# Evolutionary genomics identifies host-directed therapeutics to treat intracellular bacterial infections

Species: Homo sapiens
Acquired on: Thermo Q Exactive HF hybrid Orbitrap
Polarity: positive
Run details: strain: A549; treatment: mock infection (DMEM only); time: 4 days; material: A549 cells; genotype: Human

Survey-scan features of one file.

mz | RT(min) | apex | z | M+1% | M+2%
359.265 | 8.22 | 6.6e5 | - | - | -
515.218 | 8.22 | 6.0e5 | 1 | 24 | -
186.149 | 8.22 | 4.7e5 | 1 | 9 | -
457.244 | 8.22 | 3.6e5 | 1 | 30 | -
357.224 | 8.22 | 2.9e5 | - | - | -
134.097 | 8.23 | 3.2e5 | - | - | -
189.123 | 8.24 | 8.8e5 | 1 | 8 | -
246.145 | 8.24 | 7.6e5 | 1 | 14 | -
214.100 | 8.24 | 3.5e5 | - | - | -
175.108 | 8.25 | 1.5e6 | 1 | 7 | -
197.090 | 8.25 | 9.8e5 | 1 | 10 | -
305.069 | 8.25 | 7.7e5 | - | - | -
389.214 | 8.25 | 7.6e5 | 1 | 13 | -
579.296 | 8.25 | 5.1e5 | - | - | -
268.127 | 8.25 | 4.1e5 | - | - | -
329.218 | 8.25 | 3.7e5 | - | - | -
340.148 | 8.25 | 2.7e5 | - | - | -
217.587 | 8.25 | 2.5e5 | - | - | -
92.037 | 8.25 | 2.4e5 | - | - | -
121.069 | 8.26 | 2.6e6 | 1 | 2 | -
214.101 | 8.26 | 4.1e5 | - | - | -
84.044 | 8.26 | 3.1e5 | - | - | -
77.039 | 8.26 | 2.8e5 | - | - | -
142.047 | 8.26 | 2.6e5 | - | - | -
406.132 | 8.27 | 1.8e6 | 1 | 16 | -
195.080 | 8.27 | 9.9e5 | - | - | -
332.121 | 8.27 | 7.9e5 | 1 | 17 | -
292.127 | 8.27 | 5.0e5 | 1 | 14 | -
291.082 | 8.27 | 4.0e5 | - | - | -
298.004 | 8.27 | 3.9e5 | - | - | -
195.074 | 8.27 | 3.3e5 | - | - | -
290.182 | 8.27 | 3.1e5 | - | - | -
384.150 | 8.27 | 2.5e5 | - | - | -
360.206 | 8.27 | 2.5e5 | 1 | 27 | -
269.161 | 8.27 | 1.9e6 | 1 | 14 | -
310.139 | 8.27 | 1.8e6 | 1 | 13 | -
90.055 | 8.27 | 1.7e6 | - | - | -
74.096 | 8.27 | 1.6e6 | - | - | -
156.964 | 8.27 | 1.2e6 | - | - | -
116.071 | 8.27 | 1.1e6 | - | - | -
